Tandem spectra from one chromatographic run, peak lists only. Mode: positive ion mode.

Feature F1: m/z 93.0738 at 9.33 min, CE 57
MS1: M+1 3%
(53.0358 92), (62.3078 77), (93.0741 100)

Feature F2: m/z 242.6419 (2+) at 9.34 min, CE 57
(56.0495 6), (58.0653 68), (65.0386 3), (67.0544 16), (70.0651 14), (74.0237 9), (84.0808 78), (88.0393 44), (98.0784 4), (116.0341 5), (128.1070 9), (134.0448 17), (153.6124 10), (176.1230 6), (185.1283 22), (195.1491 6), (197.6437 4), (224.6310 4), (233.6362 5), (234.1285 15), (234.6280 4), (240.1703 29), (242.6419 100), (253.5340 3), (306.2182 19), (334.2114 6), (351.2385 9), (369.2500 16)

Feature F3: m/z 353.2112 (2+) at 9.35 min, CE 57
(68.0493 1), (70.0652 39), (71.0490 3), (71.0604 11), (75.0552 2), (88.0867 2), (88.2995 1), (93.0699 1), (95.0600 3), (103.0541 4), (112.0870 3), (115.0865 5), (116.0706 3), (120.0807 24), (127.0864 2), (140.0820 1), (152.0815 2), (155.0820 2), (158.0923 2), (158.1295 2), (169.1089 2), (177.1024 2), (190.0978 2), (203.1492 4), (309.6705 2), (353.2111 100), (464.2605 2), (660.3555 3)

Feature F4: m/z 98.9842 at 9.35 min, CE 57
(98.9842 100)

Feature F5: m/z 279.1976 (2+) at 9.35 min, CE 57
(57.5033 3), (60.0557 19), (70.0652 82), (75.7966 4), (86.0965 21), (112.0869 9), (116.0698 6), (139.1105 4), (149.0236 17), (158.0927 5), (175.1179 7), (235.2715 4), (270.6854 6), (279.1975 100), (288.2058 4), (297.4451 4), (317.8333 4)

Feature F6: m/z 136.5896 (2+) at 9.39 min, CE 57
(60.0558 9), (70.0652 100), (71.0687 2), (116.0707 7), (130.0975 3), (158.0929 2), (175.1189 9)

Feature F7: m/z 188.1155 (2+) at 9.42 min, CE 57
(56.0497 30), (58.0653 31), (59.0732 12), (60.0810 22), (72.0808 8), (78.0626 9), (82.0650 11), (84.0444 100), (84.0809 13), (85.0285 8), (97.0520 8), (100.0757 24), (100.5916 50), (102.0550 45), (114.5890 6), (117.1023 38), (127.0868 8), (130.0500 24), (133.5968 50), (156.1075 18), (165.1129 44), (169.0970 20), (179.1099 11), (183.1492 57), (188.1156 32), (211.1437 9), (228.1703 20), (246.1810 19)

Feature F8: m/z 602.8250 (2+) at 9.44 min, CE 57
(84.0444 30), (84.0808 58), (91.0542 27), (101.0712 8), (115.0865 10), (119.0491 7), (126.1023 6), (129.1019 30), (130.0496 8), (136.0758 38), (147.0763 8), (172.6177 4), (198.2517 4), (302.6483 5), (303.2799 3), (413.9203 4), (529.7891 16), (602.8251 100), (831.4052 5), (842.7708 4)

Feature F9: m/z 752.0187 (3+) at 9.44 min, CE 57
(155.0813 12), (229.0815 13), (231.0612 14), (344.1085 27), (415.1458 22), (472.1681 43), (543.2043 43), (544.2073 9), (614.2320 17), (658.3378 12), (746.3486 10), (763.8859 43), (764.3867 38), (764.8879 15), (792.3961 34), (792.8965 30), (793.3998 9), (820.9078 100), (821.4075 73), (821.9080 25), (856.4259 54), (856.9261 51), (857.4249 19), (891.9436 9), (892.4451 10), (920.4547 28), (920.9553 26), (921.4523 11)

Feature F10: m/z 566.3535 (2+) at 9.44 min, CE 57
(88.0869 7), (98.0603 11), (112.0868 9), (115.0866 3), (116.0705 2), (126.0549 5), (127.0862 2), (141.1008 2), (141.5822 2), (155.0811 3), (167.1183 2), (169.1086 9), (195.1143 2), (197.1035 4), (197.1406 4), (203.1497 3), (313.2346 4), (341.2298 9), (566.3539 100), (1110.1533 2)

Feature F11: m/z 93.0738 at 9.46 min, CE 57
(55.2100 95), (90.9613 100)

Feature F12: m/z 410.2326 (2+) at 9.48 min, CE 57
(70.0652 30), (71.0492 3), (71.0604 7), (74.4150 2), (90.6937 2), (92.1595 2), (94.4733 2), (95.0598 3), (95.8964 2), (103.0542 5), (112.0871 2), (115.0870 2), (120.0809 19), (129.6295 2), (132.6727 2), (149.8490 2), (155.0807 2), (191.6626 2), (197.1047 2), (255.8276 2), (366.6963 2), (410.2324 100), (553.0787 2), (774.4081 2)

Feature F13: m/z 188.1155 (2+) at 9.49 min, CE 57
(56.0499 28), (58.0653 23), (59.0733 16), (65.9956 15), (72.0809 65), (84.0444 100), (84.0811 17), (100.0757 58), (100.5918 48), (102.0550 41), (117.1027 36), (118.4317 18), (130.0502 22), (133.5974 45), (139.3707 16), (156.1071 33), (165.1129 33), (169.0976 16), (171.1491 21), (171.7724 16), (179.1103 16), (183.1496 51), (188.1153 20), (218.5069 19), (218.5284 21), (228.1709 25), (246.1824 16), (336.2936 16)

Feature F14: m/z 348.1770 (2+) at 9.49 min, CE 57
(56.0495 4), (60.0446 100), (70.0288 7), (70.0652 43), (83.0606 5), (84.0445 33), (87.0554 6), (91.0542 7), (97.0288 5), (105.0658 46), (115.0871 9), (116.0699 5), (136.0620 46), (136.0740 7), (164.0340 4), (181.0607 14), (216.0978 29), (220.0729 5), (295.6555 8), (304.6609 7), (316.1449 9), (317.1924 6), (321.6544 7), (339.6634 13), (348.1784 6), (480.2563 79), (481.2599 6), (591.2890 15)

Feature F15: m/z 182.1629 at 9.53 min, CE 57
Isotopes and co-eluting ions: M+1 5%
(60.0558 26), (61.0621 3), (76.1028 5), (77.1091 100), (119.1307 2), (123.1146 22), (137.1415 8), (164.1519 2), (165.1363 7), (182.1629 61)

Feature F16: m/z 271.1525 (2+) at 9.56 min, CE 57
(70.0652 100), (84.0447 3), (84.0808 20), (129.1021 6), (130.0859 5), (141.1025 3), (147.1128 6), (199.1081 9), (218.1503 2), (227.1028 8), (271.1523 18), (315.2023 10), (426.2372 2)

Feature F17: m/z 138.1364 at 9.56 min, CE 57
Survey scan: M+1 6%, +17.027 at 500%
(60.0747 37), (61.0811 4), (92.1242 7), (110.0604 3), (138.1365 100)

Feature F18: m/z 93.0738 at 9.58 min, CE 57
(73.6026 100), (79.4608 84)

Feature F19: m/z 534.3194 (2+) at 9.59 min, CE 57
(83.0602 3), (84.0444 22), (84.3761 2), (86.0963 5), (98.0598 3), (101.0710 5), (108.8487 2), (113.0714 2), (115.0866 5), (116.0704 3), (126.0546 5), (127.0866 3), (141.8331 2), (171.0762 3), (181.0612 3), (181.0970 4), (187.1441 3), (192.1143 2), (199.1087 2), (203.1499 4), (237.1358 4), (251.6347 2), (252.4939 2), (271.2216 2), (525.8111 5), (534.3196 100)

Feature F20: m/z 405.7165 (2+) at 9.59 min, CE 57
(59.3298 3), (70.0652 67), (82.0525 4), (83.0605 22), (84.0810 26), (91.0540 5), (93.0449 16), (100.9148 3), (103.0544 5), (110.0713 100), (113.8307 3), (120.0809 25), (129.1023 7), (129.3755 3), (141.1020 4), (147.1134 6), (184.1081 4), (185.4214 3), (212.1018 6), (235.1204 8), (288.1461 7), (294.1843 3), (337.1874 9), (396.7111 10), (397.2091 4), (405.7161 51), (505.2783 4), (673.3646 13)

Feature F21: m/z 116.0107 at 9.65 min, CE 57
(70.0652 100), (72.0442 2), (98.9842 6)

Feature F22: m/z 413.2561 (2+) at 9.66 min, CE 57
(70.0652 61), (71.0604 7), (84.0443 3), (86.0966 4), (88.0867 2), (103.3099 1), (115.0866 6), (126.1022 3), (130.0500 2), (155.0816 1), (183.1235 2), (211.1193 2), (237.1337 2), (296.2062 1), (340.2241 2), (349.2266 5), (397.7356 5), (398.2344 2), (404.7439 2), (413.2561 100)

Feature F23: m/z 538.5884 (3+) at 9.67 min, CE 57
(113.0708 7), (122.0713 16), (153.1022 12), (155.0817 20), (157.0972 10), (162.1029 12), (166.0612 8), (167.0932 11), (185.0929 8), (195.0877 12), (201.1049 8), (235.1192 18), (252.1356 7), (303.1498 9), (326.1273 6), (361.6921 32), (391.2119 9), (482.2178 6), (492.2032 5), (509.5777 9), (510.2121 12), (528.2656 6), (538.5881 100), (552.7736 27), (553.2779 12), (625.3228 14), (722.3784 12), (892.3708 11)

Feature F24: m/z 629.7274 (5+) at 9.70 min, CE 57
(229.1003 16), (600.1202 30), (600.3184 24), (603.5178 19), (603.7157 44), (603.9180 51), (626.1303 17), (626.3267 81), (626.5251 100), (626.7195 44), (629.7276 59), (725.3800 17), (725.6241 23), (725.8815 18), (729.8809 18), (730.1323 22), (730.3802 18), (743.6285 16), (743.8784 17), (744.1240 19), (749.6473 36), (749.8932 22), (750.1438 44), (750.3911 20), (754.1428 16), (754.3947 25), (754.6465 60), (754.8894 25)

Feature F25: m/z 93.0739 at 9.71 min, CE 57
(50.6229 57), (52.4358 56), (64.6458 63), (93.0741 100)

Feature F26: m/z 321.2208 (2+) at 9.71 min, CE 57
(55.0545 21), (56.0498 5), (58.5582 4), (70.0652 69), (72.0809 100), (84.0810 46), (89.9642 4), (96.9571 4), (111.2733 4), (118.4269 6), (129.1027 24), (143.1180 27), (171.1127 27), (183.1503 5), (220.3706 6), (236.1681 16), (321.2204 12), (442.3366 4), (471.3312 49), (542.3659 7), (623.7808 4)

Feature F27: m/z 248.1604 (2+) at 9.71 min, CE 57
(56.0496 10), (67.0545 2), (72.0810 2), (74.0599 2), (84.0808 100), (86.0965 3), (88.0393 10), (101.1074 4), (110.0712 10), (129.1024 14), (130.0865 3), (133.0607 7), (147.1127 4), (156.0770 8), (213.0511 3), (230.0780 3), (230.1498 5), (231.0610 6), (231.1328 5), (240.1524 9), (248.1604 30), (368.2291 3)

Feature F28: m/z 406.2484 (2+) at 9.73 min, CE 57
(57.0449 4), (70.0652 79), (71.0491 2), (74.0713 5), (83.0602 2), (84.0443 5), (84.0806 3), (86.0964 5), (91.6016 2), (93.0449 2), (93.5724 2), (95.0601 2), (110.0713 11), (112.0869 4), (115.0865 5), (120.0813 2), (126.1032 2), (143.1170 2), (154.0979 2), (342.2193 3), (384.2698 3), (397.7345 5), (406.2488 100), (412.2694 2)

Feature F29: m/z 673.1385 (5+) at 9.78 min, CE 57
(240.0978 1), (243.1267 1), (251.1138 2), (253.1641 2), (259.1558 2), (269.1236 1), (284.1208 1), (416.0808 1), (525.2963 1), (551.7252 1), (612.7814 1), (625.0358 1), (628.2626 3), (629.2512 1), (663.9290 1), (664.1352 2), (664.5385 2), (669.9280 2), (670.1297 3), (670.3273 2), (673.1340 100), (684.3543 2), (894.3704 1), (1959.2532 1), (2151.6982 1), (2427.6108 1), (2488.3162 1)

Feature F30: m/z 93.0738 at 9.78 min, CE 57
(56.8661 57), (65.1739 60), (78.4488 58), (93.0737 100)

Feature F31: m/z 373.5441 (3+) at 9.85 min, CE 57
(88.0867 2), (95.0603 2), (97.0761 1), (104.9047 2), (112.0868 3), (115.0867 5), (120.0809 8), (124.8795 2), (127.0867 2), (128.7755 1), (152.0808 2), (155.0816 2), (169.1088 2), (179.3937 2), (292.7573 2), (324.7043 2), (373.5441 100), (537.2827 5), (537.7847 2), (861.7419 2)

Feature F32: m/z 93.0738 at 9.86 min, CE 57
(65.5151 97), (70.8449 85), (75.7925 100), (79.0365 99), (83.5573 93)

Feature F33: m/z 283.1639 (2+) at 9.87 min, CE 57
(60.0445 31), (60.0558 8), (70.0653 49), (71.0491 7), (80.0790 4), (87.6756 4), (91.0538 5), (95.0600 4), (95.7499 4), (103.0541 6), (112.0870 10), (120.0808 17), (120.9651 7), (136.7209 4), (175.1194 9), (209.6300 31), (214.8956 4), (216.6299 6), (216.6514 16), (251.7914 4), (253.6400 4), (269.2521 4), (274.6518 6), (283.1638 100), (287.5424 4), (302.6718 5), (339.3723 5), (520.5297 4)

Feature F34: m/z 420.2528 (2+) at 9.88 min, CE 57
(70.0652 92), (72.0807 5), (84.0444 3), (84.0808 95), (98.0600 5), (126.0550 2), (129.1022 100), (141.1021 4), (148.0607 2), (155.1176 3), (169.0973 3), (200.1392 19), (320.6865 37), (321.1880 5), (420.2518 4), (543.3092 3), (640.3657 32), (641.3695 5)

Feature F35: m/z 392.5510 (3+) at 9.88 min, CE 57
(87.0553 3), (95.0603 3), (112.0874 3), (112.7460 2), (115.0508 2), (115.0862 4), (120.0810 13), (132.3916 2), (144.0184 2), (225.5101 2), (363.5259 4), (392.5511 100), (466.4139 2), (565.7947 9), (566.2997 3), (748.6138 2)

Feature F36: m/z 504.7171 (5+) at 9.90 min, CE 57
(183.1490 4), (192.1134 5), (195.1133 6), (212.1395 3), (214.1664 5), (237.1349 7), (242.1612 12), (294.1571 3), (307.8774 3), (334.1851 4), (379.2428 4), (424.3022 13), (452.2962 8), (504.7174 100), (619.6331 4), (806.4301 4), (1060.6359 4), (1496.8107 4), (2378.2781 4)

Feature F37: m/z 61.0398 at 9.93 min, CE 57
(53.8383 3), (61.0398 100)

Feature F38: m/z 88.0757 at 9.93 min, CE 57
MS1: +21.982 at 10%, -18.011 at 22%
(70.0652 38), (88.0758 100)

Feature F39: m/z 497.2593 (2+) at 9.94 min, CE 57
(70.0651 11), (72.0808 3), (84.0808 70), (85.0396 2), (91.0543 9), (112.0868 2), (115.0867 2), (119.0492 3), (127.0503 2), (129.1021 10), (136.0757 15), (172.0718 2), (173.0921 2), (211.1563 2), (218.6397 2), (251.1143 1), (269.1237 1), (290.1145 2), (488.7482 8), (489.2479 1), (497.2592 100), (531.2903 2), (808.3918 2), (865.4177 6)

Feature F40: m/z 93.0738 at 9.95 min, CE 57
(52.1656 94), (65.0606 100), (89.9863 88)

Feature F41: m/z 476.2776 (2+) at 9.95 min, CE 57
(70.0652 75), (71.0493 2), (71.0605 14), (72.3263 2), (83.9342 2), (84.0445 8), (88.0869 4), (98.0597 3), (107.7973 2), (115.0863 5), (126.1025 4), (127.0861 3), (130.0496 2), (137.4124 2), (147.0757 3), (154.0968 5), (183.1244 3), (211.1180 2), (217.0643 2), (217.0839 4), (244.1289 4), (302.6595 2), (341.1823 3), (441.2499 5), (460.7554 7), (476.2779 100), (580.3222 2), (779.3785 2)

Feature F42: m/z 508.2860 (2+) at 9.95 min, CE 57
(76.4897 1), (84.0808 33), (86.0965 6), (100.5923 1), (102.0552 1), (109.8942 1), (112.0874 3), (115.0863 1), (129.1020 10), (135.4165 1), (136.0617 3), (143.1179 2), (151.0875 2), (189.3298 1), (197.1037 2), (197.4633 1), (210.4194 1), (298.7901 1), (385.7177 3), (414.2271 1), (470.7711 5), (499.2740 2), (499.7794 2), (508.2868 100), (776.8184 1)

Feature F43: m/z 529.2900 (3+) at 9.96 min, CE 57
(129.1022 100), (133.0607 19), (141.1022 31), (169.0974 26), (183.0767 22), (198.1250 10), (240.1329 13), (456.9230 10), (457.2598 13), (462.5979 56), (462.9312 36), (463.2642 29), (480.9354 10), (486.2746 22), (486.6097 19), (517.9530 10), (523.6144 23), (529.2904 62), (644.8693 16), (684.8748 16), (685.3886 12), (693.3926 64), (693.8897 57), (728.9043 13), (729.4097 11), (730.5433 11), (972.0451 9), (1154.8152 10)

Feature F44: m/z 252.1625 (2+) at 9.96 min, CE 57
(56.0496 12), (58.0653 12), (59.0731 3), (60.0809 4), (67.0546 4), (67.5460 3), (70.0650 8), (82.0652 5), (84.0444 8), (84.0809 100), (86.0964 6), (88.3160 3), (100.0757 13), (104.1073 3), (117.1026 15), (129.1021 6), (133.6155 3), (169.0976 6), (175.1193 4), (228.1711 4), (243.1569 10), (243.6544 17), (252.1642 35), (320.0867 4), (375.2293 14)

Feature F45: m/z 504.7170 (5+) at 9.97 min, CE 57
(183.1488 2), (192.1123 3), (195.1135 3), (197.1031 2), (203.1502 3), (211.1668 1), (212.1402 3), (219.0479 2), (237.1346 3), (242.1606 8), (306.1915 2), (328.0822 1), (334.1888 3), (379.2455 2), (424.3003 7), (452.2975 5), (496.3087 2), (496.7152 3), (501.7116 2), (501.9126 2), (504.7173 100), (619.3784 3), (619.6288 4), (1867.6949 2)

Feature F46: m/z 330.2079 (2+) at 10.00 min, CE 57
(50.2894 4), (55.0546 19), (56.0498 7), (60.0446 5), (70.0652 58), (72.0809 100), (72.5790 4), (84.0808 51), (98.9843 18), (119.7975 4), (129.1022 28), (129.3628 4), (159.1124 21), (187.1074 23), (202.7928 4), (222.9692 4), (237.1583 18), (280.6717 5), (330.2082 18), (473.3075 32), (560.3418 11)

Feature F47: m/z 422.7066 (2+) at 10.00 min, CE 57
(60.0448 6), (67.3282 3), (68.7451 4), (70.0652 100), (74.7622 4), (83.0603 18), (88.4146 5), (93.0445 6), (97.0284 9), (110.0714 89), (131.0816 9), (141.0663 13), (141.1024 14), (156.0768 28), (156.3165 4), (159.0768 5), (167.0806 8), (169.0970 14), (212.1030 24), (308.1539 61), (314.4900 4), (343.6733 21), (424.9789 5), (447.2106 25), (518.2452 5), (615.3004 27), (675.1641 4), (686.3218 4)

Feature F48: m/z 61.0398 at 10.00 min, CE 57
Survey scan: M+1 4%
(55.0434 3), (61.0398 100)

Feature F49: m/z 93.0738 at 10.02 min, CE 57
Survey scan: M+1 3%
(60.8320 91), (64.8598 84), (83.9818 100), (93.0741 100)

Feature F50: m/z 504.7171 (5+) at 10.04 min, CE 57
(218.8249 8), (242.1608 5), (424.3083 8), (496.3123 4), (504.7162 100), (665.8507 5), (746.0703 4), (1763.6624 5), (1967.7037 6)

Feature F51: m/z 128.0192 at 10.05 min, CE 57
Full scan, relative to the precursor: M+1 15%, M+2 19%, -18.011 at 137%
(51.5246 59), (55.0543 50), (64.3711 60), (79.8800 52), (82.0650 100), (101.1620 58), (108.1587 47)

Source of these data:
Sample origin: Homo sapiens; Rickettsia parkeri
MS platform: Thermo Q Exactive HF hybrid Orbitrap
Study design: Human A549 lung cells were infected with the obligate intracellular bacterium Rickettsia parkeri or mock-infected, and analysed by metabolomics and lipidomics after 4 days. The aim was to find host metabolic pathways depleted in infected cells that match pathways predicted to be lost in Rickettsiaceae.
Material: A549 cells
Treatment: Rickettsia parkeri infection
Time: 4 days
Strain: A549
Sample: genotype: Rickettsia parkeri & human
Title: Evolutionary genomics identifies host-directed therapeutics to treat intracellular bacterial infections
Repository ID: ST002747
